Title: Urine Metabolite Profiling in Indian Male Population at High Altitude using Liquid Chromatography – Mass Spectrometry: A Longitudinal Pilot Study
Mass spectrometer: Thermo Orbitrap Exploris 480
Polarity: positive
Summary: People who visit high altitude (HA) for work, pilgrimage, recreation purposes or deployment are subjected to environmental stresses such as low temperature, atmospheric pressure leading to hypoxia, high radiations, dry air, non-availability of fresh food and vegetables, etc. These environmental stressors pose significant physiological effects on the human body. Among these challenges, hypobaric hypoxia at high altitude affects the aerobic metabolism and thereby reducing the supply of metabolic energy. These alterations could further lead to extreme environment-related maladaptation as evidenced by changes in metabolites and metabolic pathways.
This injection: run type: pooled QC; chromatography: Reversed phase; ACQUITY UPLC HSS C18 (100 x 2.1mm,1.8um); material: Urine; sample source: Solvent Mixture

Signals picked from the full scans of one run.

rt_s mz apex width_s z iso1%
432 507.281 6.8e6 4 - -
432 261.112 6.4e6 4 - -
432 247.170 5.7e6 8 - -
432 471.260 5.6e6 6 - -
432 164.038 5.5e6 7 - -
432 185.117 5.2e6 7 - -
432 532.312 4.9e6 6 - -
432 313.237 4.8e6 7 - -
432 279.123 4.4e6 5 - -
432 177.164 4.0e6 7 - -
432 369.191 3.1e6 6 - -
432 525.311 3.1e6 12 - -
432 279.196 2.5e6 6 - -
433 245.118 1.6e7 4 - -
433 764.407 1.5e7 4 1 36
433 243.159 9.3e6 4 - -
433 408.223 9.2e6 7 - -
433 201.164 9.0e6 10 - -
433 153.128 8.6e6 4 - -
433 490.208 7.8e6 5 1 19
433 395.207 7.6e6 5 - -
433 263.128 6.6e6 5 - -
433 226.372 5.3e6 18 - -
433 430.244 4.6e6 9 - -
433 387.202 3.4e6 8 - -
433 281.139 2.1e6 4 - -
434 388.133 1.4e7 4 - -
434 201.055 1.2e7 5 - -
434 272.168 1.2e7 5 - -
434 454.265 9.3e6 4 - -
434 237.185 9.3e6 6 - -
434 506.205 4.6e6 8 - -
434 255.142 3.8e6 4 - -
434 375.202 3.4e6 5 - -
434 275.201 2.6e6 28 - -
434 475.229 2.4e6 16 - -
435 448.218 1.4e7 10 1 23
435 413.181 6.1e6 6 1 26
435 318.228 5.6e6 3 - -
435 397.186 5.2e6 7 - -
435 492.224 5.0e6 5 - -
435 315.181 4.5e6 6 - -
435 292.194 4.4e6 4 - -
435 500.213 3.6e6 6 - -
435 386.254 3.3e6 14 - -
435 480.225 3.3e6 8 - -
435 546.292 3.1e6 24 - -
435 271.154 3.1e6 11 - -
435 498.234 3.1e6 5 - -
435 275.165 2.9e6 5 - -
436 529.240 1.9e7 4 1 23
436 119.086 1.9e7 5 - -
436 306.137 1.9e7 6 1 17
436 504.281 1.4e7 6 1 27
436 465.249 1.4e7 5 1 22
436 451.194 9.6e6 4 1 30
436 277.216 8.7e6 9 1 24
436 253.144 7.9e6 6 - -
436 179.107 6.8e6 5 - -
436 427.197 6.7e6 6 - -
436 251.164 6.5e6 6 - -
436 297.170 4.5e6 9 - -
436 288.127 4.2e6 6 - -
436 502.266 4.0e6 9 - -
436 280.191 3.9e6 3 - -
436 542.272 3.8e6 4 - -
436 544.276 3.2e6 6 - -
436 336.163 3.2e6 4 - -
436 293.175 2.7e6 9 - -
436 274.274 2.4e6 5 - -
437 534.328 1.6e7 5 1 26
437 478.265 1.3e7 11 - -
437 360.275 9.3e6 4 1 19
437 370.169 8.9e6 4 - -
437 531.256 8.3e6 4 - -
437 156.138 8.0e6 4 - -
437 160.133 7.4e6 4 - -
437 184.133 5.6e6 4 - -
437 279.159 4.4e6 17 - -
437 420.224 4.3e6 5 - -
437 214.144 4.2e6 5 - -
437 351.217 4.2e6 14 - -
437 177.091 4.1e6 4 - -
437 432.260 4.1e6 8 - -
437 428.301 3.9e6 4 - -
437 295.191 3.5e6 13 - -
437 443.228 3.3e6 7 - -
437 355.212 2.5e6 17 - -
437 209.154 2.4e6 19 - -
437 227.165 2.2e6 8 - -
437 526.265 2.2e6 5 - -
437 516.281 2.2e6 9 - -
438 344.244 1.6e7 5 - -
438 524.307 1.4e7 5 - -
438 251.128 1.2e7 4 - -
438 432.224 8.8e6 13 1 23
438 277.180 8.5e6 5 - -
438 233.118 7.8e6 5 - -
438 296.186 7.7e6 5 - -
438 474.234 5.9e6 5 - -
438 298.202 5.0e6 5 - -
438 602.354 4.8e6 4 - -
438 645.360 4.7e6 3 - -
438 309.206 4.5e6 41 - -
438 371.207 4.0e6 11 - -
438 269.139 2.9e6 4 - -
438 215.164 2.7e6 12 - -
438 291.196 2.6e6 24 - -
438 357.228 2.6e6 15 - -
438 472.218 2.1e6 8 - -
439 446.239 1.7e7 6 1 18
439 596.380 1.6e7 4 - -
439 616.370 6.6e6 4 1 28
439 204.087 6.5e6 5 - -
439 389.218 5.9e6 5 - -
439 319.227 5.5e6 6 - -
439 477.248 3.7e6 5 - -
439 265.180 3.5e6 63 - -
439 367.212 3.1e6 27 - -
439 245.154 2.4e6 24 - -
439 566.224 2.4e6 5 - -
439 495.258 2.3e6 17 - -
439 309.170 2.1e6 18 - -
440 301.217 1.2e7 5 - -
440 358.169 1.1e7 6 - -
440 530.297 1.1e7 5 1 30
440 255.159 8.0e6 10 - -
440 393.191 4.4e6 7 - -
440 355.263 3.8e6 6 - -
440 189.164 3.2e6 8 - -
440 385.223 3.0e6 11 - -
440 387.238 2.7e6 30 - -
440 402.249 2.7e6 7 - -
440 340.158 2.2e6 6 - -
441 221.154 1.2e7 28 1 18
441 147.081 9.0e6 6 - -
441 415.197 8.8e6 8 1 27
441 483.198 8.8e6 4 - -
441 222.113 7.6e6 5 - -
441 440.192 7.4e6 4 - -
441 597.364 7.1e6 4 - -
441 508.222 4.7e6 4 - -
441 307.191 4.6e6 6 - -
441 371.243 4.3e6 17 - -
441 207.175 3.6e6 6 - -
441 263.165 3.5e6 20 - -
441 299.186 3.2e6 13 - -
441 506.260 2.8e6 18 - -
441 426.286 2.7e6 9 - -
441 430.171 2.1e6 6 - -
441 381.228 2.0e6 29 - -
442 454.265 1.4e7 5 1 24
442 632.401 1.2e7 4 - -
442 401.218 1.0e7 6 1 27
442 419.228 1.0e7 5 - -
442 442.208 9.7e6 4 1 20
442 437.239 9.5e6 5 - -
442 249.149 9.3e6 7 - -
442 518.296 7.2e6 7 - -
442 318.174 6.8e6 6 - -
442 675.407 5.5e6 4 - -
442 231.138 5.2e6 8 - -
442 225.185 4.2e6 5 - -
442 386.291 4.0e6 6 - -
442 261.206 3.6e6 4 - -
442 289.180 3.3e6 7 - -
442 469.218 3.3e6 5 - -
442 305.179 3.3e6 4 - -
442 483.222 3.0e6 6 - -
442 456.224 3.0e6 6 - -
442 459.222 2.8e6 4 - -
442 288.160 2.3e6 5 - -
442 497.272 2.2e6 4 - -
442 197.190 2.1e6 4 - -
443 406.208 1.4e7 6 1 16
443 528.317 1.3e7 4 - -
443 511.291 7.8e6 4 - -
443 384.185 7.4e6 5 - -
443 425.181 5.8e6 8 - -
443 571.323 5.6e6 6 - -
443 426.195 5.6e6 4 - -
443 682.362 5.0e6 6 - -
443 352.212 4.0e6 4 - -
443 315.196 3.9e6 7 - -
443 436.218 3.3e6 18 - -
443 368.117 2.7e6 5 - -
443 299.237 2.6e6 4 - -
443 443.192 2.6e6 9 - -
443 460.182 2.5e6 4 - -
443 388.216 2.1e6 13 - -
444 548.307 7.5e6 15 - -
444 517.302 4.6e6 4 - -
444 398.200 4.3e6 5 - -
444 273.170 4.1e6 7 - -
444 463.255 4.1e6 9 - -
444 161.133 3.3e6 22 - -
444 262.184 2.7e6 5 - -
444 422.240 2.4e6 7 - -
444 449.257 2.2e6 9 - -
444 379.174 2.2e6 8 - -
444 499.291 2.1e6 12 - -
445 602.354 1.5e7 4 1 26
445 629.390 1.2e7 5 1 33
445 163.076 1.0e7 4 - -
445 321.181 8.3e6 4 1 22
445 438.234 8.2e6 4 - -
445 643.381 8.2e6 3 - -
445 318.138 5.9e6 5 - -
445 516.245 3.8e6 6 - -
445 373.274 3.8e6 5 - -
445 373.223 3.7e6 4 - -
445 586.359 3.5e6 7 - -
445 379.212 3.4e6 12 - -
445 287.237 3.3e6 6 - -
445 567.317 2.8e6 4 - -
445 162.022 2.3e6 4 - -
446 495.223 1.6e7 4 1 28
446 572.271 1.2e7 5 1 30
446 428.301 9.0e6 4 - -
446 253.180 7.6e6 5 - -
446 532.312 7.4e6 6 - -
446 382.259 7.1e6 10 1 25
446 319.191 5.5e6 4 - -
446 311.197 5.1e6 4 - -
446 557.271 5.1e6 4 - -
446 269.227 4.3e6 6 - -
446 513.234 3.8e6 4 - -
446 179.143 3.4e6 19 - -
446 530.260 2.9e6 4 - -
446 489.245 2.2e6 4 - -
446 379.248 2.1e6 33 - -
446 321.206 2.1e6 16 - -
447 274.238 1.5e7 4 - -
447 298.184 1.3e7 5 - -
447 626.354 9.5e6 4 1 33
447 530.333 6.5e6 6 1 27
447 318.210 6.0e6 8 - -
447 477.286 5.2e6 3 - -
447 135.081 5.0e6 5 - -
447 433.259 4.8e6 3 - -
447 267.159 3.5e6 14 - -
447 466.198 3.3e6 7 - -
447 427.233 3.1e6 11 - -
448 219.175 1.3e7 7 1 16
448 405.264 9.2e6 5 - -
448 445.244 8.8e6 5 - -
448 466.317 8.0e6 5 - -
448 431.168 7.5e6 6 - -
448 523.287 4.0e6 5 - -
448 394.223 3.9e6 4 - -
448 454.244 3.7e6 5 - -
448 325.176 3.5e6 3 - -
448 269.211 3.1e6 13 - -
448 449.222 3.1e6 4 - -
448 485.237 2.8e6 10 - -
448 226.144 2.5e6 6 - -
448 287.222 2.4e6 14 - -
449 436.255 1.6e7 9 1 24
449 428.229 1.4e7 6 1 30
449 215.143 1.3e7 6 1 14
449 434.239 9.3e6 19 1 20
449 119.086 8.1e6 6 - -
449 417.213 7.7e6 6 - -
449 249.185 7.4e6 6 - -
449 241.180 7.0e6 6 - -
449 378.174 6.2e6 4 - -
449 251.201 3.9e6 14 - -
449 502.265 3.8e6 5 - -
449 360.185 3.7e6 3 - -
449 337.213 3.6e6 6 - -
449 323.186 3.4e6 10 - -
449 320.153 2.8e6 5 - -
449 187.148 2.7e6 7 - -
449 430.296 2.5e6 6 - -
449 334.169 2.2e6 7 - -
449 479.260 2.2e6 11 - -
449 383.243 2.2e6 30 - -
450 323.197 1.7e7 7 1 20
450 646.417 9.5e6 5 1 36
450 485.214 8.4e6 4 - -
450 529.295 8.2e6 5 - -
450 149.096 4.7e6 5 - -
450 121.101 3.6e6 7 - -
450 263.212 3.6e6 4 - -
450 460.255 2.6e6 19 - -
450 311.186 2.4e6 31 - -
450 439.196 2.2e6 29 - -
450 350.233 1.0e7 4 - -
450 356.153 9.0e6 5 - -
450 487.229 8.7e6 6 1 26
450 493.244 8.6e6 4 - -
450 323.259 7.8e6 5 - -
450 494.260 7.2e6 5 - -
450 302.197 6.8e6 4 - -
450 305.248 6.8e6 4 - -
450 284.186 4.3e6 4 - -
450 536.344 4.0e6 8 - -
450 306.174 4.0e6 4 - -
450 317.212 4.0e6 5 - -
450 256.191 3.7e6 6 - -
450 333.228 3.0e6 4 - -
450 528.264 2.7e6 5 - -
450 520.312 2.5e6 8 - -
450 341.269 2.5e6 5 - -
450 544.276 2.4e6 5 - -
450 449.179 2.1e6 4 - -
451 346.213 1.3e7 4 - -
451 332.153 8.5e6 5 - -
451 509.287 6.5e6 4 1 32
451 164.038 6.0e6 5 - -
451 364.249 5.1e6 7 - -
451 325.274 3.7e6 8 - -
451 369.228 3.2e6 33 - -
451 395.243 2.2e6 35 - -
452 317.252 6.7e6 4 - -
452 396.185 3.9e6 4 - -
452 327.217 3.9e6 11 - -
452 468.224 3.6e6 4 - -
452 412.306 3.2e6 6 - -
452 519.318 2.9e6 9 - -
452 355.248 2.4e6 30 - -
452 501.307 2.4e6 7 - -
452 368.244 2.3e6 5 - -
453 527.297 1.5e7 5 - -
453 928.454 1.1e7 3 1 45
453 534.328 9.5e6 5 1 30
453 584.344 3.6e6 5 - -
453 906.361 3.1e6 6 1 37
454 276.200 1.9e7 3 - -
454 467.153 1.4e7 5 1 20
454 368.190 8.1e6 5 1 18
454 542.272 7.4e6 4 - -
454 344.226 7.0e6 5 1 23
454 430.317 6.4e6 3 - -
454 199.148 6.3e6 4 - -
454 393.192 4.7e6 4 - -
454 306.207 4.1e6 4 - -
454 482.239 3.8e6 4 - -
454 228.160 3.1e6 5 - -
454 558.230 3.0e6 4 - -
454 175.148 2.8e6 5 - -
454 343.212 2.3e6 9 - -
455 452.250 1.4e7 6 1 21
455 474.270 7.4e6 8 1 28
455 532.313 6.3e6 8 1 36
455 489.245 5.5e6 5 - -
455 950.548 5.1e6 5 1 58
455 993.554 4.5e6 4 1 58
455 326.233 3.9e6 4 - -
455 397.223 2.3e6 31 - -
456 448.255 1.6e7 4 - -
456 215.143 1.5e7 5 1 13
456 407.280 6.0e6 4 - -
456 318.228 5.9e6 4 - -
456 489.270 4.9e6 9 - -
456 263.201 4.9e6 5 - -
456 255.196 4.8e6 4 - -
456 471.260 3.8e6 10 - -
456 558.329 3.3e6 5 - -
456 431.228 2.7e6 4 - -
457 571.323 2.0e7 4 1 26
457 427.161 1.8e7 5 1 19
457 528.318 1.4e7 4 - -
457 408.224 9.7e6 5 - -
457 409.150 5.1e6 5 - -
457 337.238 4.5e6 39 - -
457 288.160 3.1e6 4 - -
457 414.286 3.0e6 5 - -
457 360.185 2.4e6 7 - -
457 354.174 2.3e6 4 - -
457 490.265 2.2e6 26 - -
457 419.229 2.1e6 7 - -
457 669.396 2.1e6 9 - -
457 397.259 2.1e6 36 - -
458 346.259 1.1e7 5 - -
458 476.250 7.7e6 13 - -
458 626.390 6.7e6 6 1 36
458 609.364 4.1e6 8 1 43
459 430.244 1.3e7 5 1 21
459 344.190 1.0e7 5 - -
459 321.243 1.0e7 7 1 17
459 298.202 8.1e6 5 - -
459 531.311 7.4e6 5 - -
459 121.101 6.1e6 3 - -
459 474.216 5.0e6 5 - -
459 382.260 4.9e6 4 - -
459 482.297 4.6e6 5 - -
459 435.200 4.3e6 5 - -
459 339.253 3.8e6 8 - -
459 237.185 3.3e6 10 - -
459 478.248 3.1e6 5 - -
459 303.232 2.4e6 7 - -
460 366.265 1.9e7 7 1 21
460 432.312 1.7e7 4 1 24
460 433.184 1.6e7 5 1 28
460 444.224 1.5e7 5 1 19
460 217.159 1.2e7 5 1 16
460 393.192 8.2e6 5 - -
460 325.212 7.3e6 5 - -
460 301.212 7.1e6 4 - -
